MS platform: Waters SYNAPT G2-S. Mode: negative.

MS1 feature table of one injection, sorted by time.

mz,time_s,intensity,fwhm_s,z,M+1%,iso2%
408.818,18,5.1e2,9,-,-,-
290.894,20,5.6e2,15,-,-,-
340.837,24,4.1e2,20,-,-,-
476.842,28,4.3e2,33,-,-,-
582.881,31,6.3e2,20,-,-,-
456.898,32,4.9e2,10,-,-,-
602.834,33,5.9e2,5,-,-,-
408.856,37,4.8e2,3,-,-,-
184.877,39,3.2e3,3,-,-,-
335.072,39,1.2e3,4,-,-,-
156.895,39,4.3e2,7,-,-,-
241.012,40,3.1e3,5,-,-,-
303.002,40,2.5e3,4,-,-,-
213.017,40,2.3e3,4,-,-,-
152.996,40,2.0e3,9,-,-,-
259.021,40,1.0e3,4,-,-,-
146.867,41,2.8e3,4,-,-,-
144.870,41,2.6e3,4,-,-,-
78.959,41,2.3e3,7,-,-,-
193.816,41,1.6e3,4,-,-,-
228.965,41,1.4e3,4,-,-,-
148.864,41,1.1e3,4,-,-,-
211.001,42,1.5e3,7,-,-,-
158.847,42,1.4e3,5,-,-,-
229.012,42,9.2e2,4,-,-,-
161.842,42,6.4e2,4,-,-,-
366.104,43,4.2e3,4,-,-,-
323.028,43,3.4e3,6,-,-,-
214.049,43,3.1e3,7,-,-,-
306.080,43,2.5e3,7,-,-,-
132.030,43,2.5e3,4,-,-,-
324.092,43,2.1e3,4,-,-,-
218.010,43,1.4e3,5,-,-,-
343.081,43,9.2e2,5,-,-,-
355.087,43,6.9e2,5,-,-,-
102.056,44,4.3e3,7,-,-,-
308.098,44,3.9e3,5,-,-,-
101.025,44,3.7e3,8,-,-,-
202.036,44,3.6e3,4,-,-,-
242.080,44,3.6e3,7,-,-,-
293.042,44,2.6e3,7,-,-,-
119.035,44,2.0e3,8,-,-,-
125.003,44,2.0e3,7,-,-,-
218.068,44,1.6e3,5,-,-,-
280.103,44,1.6e3,6,-,-,-
87.009,44,1.2e3,7,-,-,-
236.077,44,1.1e3,7,-,-,-
106.981,44,1.1e3,7,-,-,-
59.014,44,9.9e2,6,-,-,-
85.030,44,8.5e2,6,-,-,-
352.123,44,8.2e2,6,-,-,-
268.048,44,7.5e2,6,-,-,-
266.088,44,6.4e2,7,-,-,-
118.051,46,3.6e3,8,-,-,-
164.038,46,2.3e3,6,-,-,-
220.082,46,1.4e3,6,-,-,-
149.046,46,1.0e3,8,-,-,-
503.161,46,9.3e2,6,-,-,-
282.084,47,3.7e3,3,-,-,-
418.098,47,3.3e3,6,-,-,-
111.020,47,2.4e3,4,-,-,-
139.985,47,2.3e3,6,-,-,-
237.090,47,1.9e3,3,-,-,-
262.092,47,1.9e3,5,-,-,-
170.046,47,1.7e3,7,-,-,-
307.114,47,1.6e3,7,-,-,-
163.040,47,1.5e3,5,-,-,-
182.045,47,1.5e3,4,-,-,-
196.073,47,1.5e3,4,-,-,-
275.031,47,1.3e3,6,-,-,-
278.124,47,1.3e3,4,-,-,-
134.047,47,1.3e3,4,-,-,-
272.088,47,1.2e3,5,-,-,-
482.101,47,1.2e3,4,-,-,-
405.113,47,1.1e3,5,-,-,-
236.058,47,1.1e3,5,-,-,-
226.083,47,1.1e3,6,-,-,-
182.013,47,1.1e3,7,-,-,-
127.051,47,1.1e3,6,-,-,-
140.035,47,9.8e2,4,-,-,-
610.163,47,8.6e2,7,-,-,-
124.992,47,8.4e2,7,-,-,-
293.098,47,8.1e2,5,-,-,-
116.035,47,7.4e2,8,-,-,-
119.051,47,6.1e2,5,-,-,-
205.083,47,4.8e2,5,-,-,-
425.123,48,4.4e3,4,-,-,-
167.021,48,4.0e3,5,-,-,-
188.057,48,3.7e3,4,-,-,-
288.119,48,2.3e3,4,-,-,-
272.077,48,1.9e3,6,-,-,-
147.030,48,1.8e3,6,-,-,-
173.093,48,1.6e3,9,-,-,-
71.014,48,1.5e3,7,-,-,-
254.066,48,1.4e3,4,-,-,-
160.062,48,1.3e3,6,-,-,-
467.097,48,1.2e3,4,-,-,-
199.071,48,1.0e3,11,-,-,-
202.071,48,9.9e2,6,-,-,-
593.191,48,9.6e2,4,-,-,-
96.970,48,9.6e2,11,-,-,-
202.083,48,9.2e2,6,-,-,-
359.076,48,9.2e2,5,-,-,-
216.099,48,8.8e2,4,-,-,-
187.109,48,7.5e2,12,-,-,-
391.101,48,6.5e2,5,-,-,-
214.071,48,5.9e2,9,-,-,-
307.070,48,5.4e2,7,-,-,-
282.026,48,4.7e2,6,-,-,-
333.093,49,3.5e3,5,-,-,-
145.062,49,3.2e3,9,-,-,-
168.027,49,2.6e3,9,-,-,-
292.140,49,2.3e3,4,-,-,-
202.108,49,2.1e3,4,-,-,-
131.046,49,1.6e3,8,-,-,-
258.057,49,1.5e3,6,-,-,-
117.019,49,1.3e3,5,-,-,-
395.061,49,1.1e3,4,-,-,-
218.103,49,7.2e2,4,-,-,-
74.025,49,7.0e2,9,-,-,-
330.998,49,6.6e2,8,-,-,-
159.078,49,6.5e2,7,-,-,-
93.046,49,6.3e2,14,-,-,-
175.072,49,4.8e2,5,-,-,-
216.049,50,3.5e3,3,-,-,-
292.079,50,2.9e3,6,-,-,-
148.044,50,2.2e3,10,-,-,-
104.035,50,1.7e3,9,-,-,-
247.043,50,1.5e3,8,-,-,-
146.983,50,1.2e3,4,-,-,-
257.112,51,2.1e3,6,-,-,-
88.041,51,1.4e3,7,-,-,-
258.075,51,1.4e3,4,-,-,-
181.072,51,1.2e3,8,-,-,-
218.021,51,8.8e2,9,-,-,-
186.039,51,7.7e2,11,-,-,-
116.072,52,4.6e3,11,-,-,-
224.999,52,3.1e3,7,-,-,-
350.023,52,2.5e3,3,-,-,-
334.048,52,2.3e3,3,-,-,-
266.062,52,2.0e3,4,-,-,-
172.986,52,1.9e3,5,-,-,-
240.973,52,1.8e3,4,-,-,-
392.921,52,1.8e3,6,-,-,-
156.028,52,1.6e3,4,-,-,-
460.909,52,1.4e3,6,-,-,-
365.996,52,1.2e3,4,-,-,-
131.083,52,1.1e3,10,-,-,-
444.934,52,7.6e2,8,-,-,-
680.843,52,4.8e2,6,-,-,-
136.052,52,4.6e2,5,-,-,-
102.957,52,4.4e2,9,-,-,-
184.059,53,3.9e3,7,-,-,-
376.947,53,2.0e3,6,-,-,-
324.934,53,1.7e3,4,-,-,-
216.031,53,1.6e3,9,-,-,-
544.869,53,1.3e3,6,-,-,-
586.802,53,1.3e3,5,-,-,-
502.841,53,1.3e3,4,-,-,-
408.894,53,1.2e3,4,-,-,-
260.005,53,1.1e3,6,-,-,-
628.829,53,1.1e3,6,-,-,-
528.895,53,1.0e3,6,-,-,-
560.843,53,9.8e2,4,-,-,-
222.050,53,9.7e2,6,-,-,-
476.882,53,9.5e2,6,-,-,-
712.789,53,9.1e2,4,-,-,-
848.764,53,8.4e2,4,-,-,-
336.009,53,8.1e2,5,-,-,-
192.018,53,5.9e2,4,-,-,-
340.908,53,4.8e2,4,-,-,-
218.024,53,4.7e2,8,-,-,-
402.034,53,4.4e2,6,-,-,-
316.947,54,4.6e3,7,-,-,-
432.856,54,4.5e3,5,-,-,-
500.843,54,4.4e3,6,-,-,-
484.869,54,4.2e3,6,-,-,-
364.869,54,4.2e3,6,-,-,-
516.817,54,4.0e3,5,-,-,-
128.960,54,3.8e3,6,-,-,-
400.908,54,3.8e3,6,-,-,-
145.098,54,3.7e3,7,-,-,-
584.803,54,3.3e3,6,-,-,-
568.830,54,3.3e3,5,-,-,-
176.044,54,2.6e3,8,-,-,-
652.790,54,2.6e3,5,-,-,-
736.752,54,2.5e3,6,-,-,-
804.738,54,2.5e3,5,-,-,-
668.765,54,2.4e3,5,-,-,-
752.726,54,2.3e3,5,-,-,-
820.713,54,2.2e3,5,-,-,-
213.086,54,2.1e3,7,-,-,-
600.777,54,2.0e3,6,-,-,-
552.855,54,2.0e3,8,-,-,-
888.697,54,2.0e3,5,-,-,-
720.776,54,1.9e3,5,-,-,-
468.895,54,1.9e3,6,-,-,-
448.830,54,1.7e3,6,-,-,-
244.031,54,1.6e3,6,-,-,-
904.671,54,1.6e3,5,-,-,-
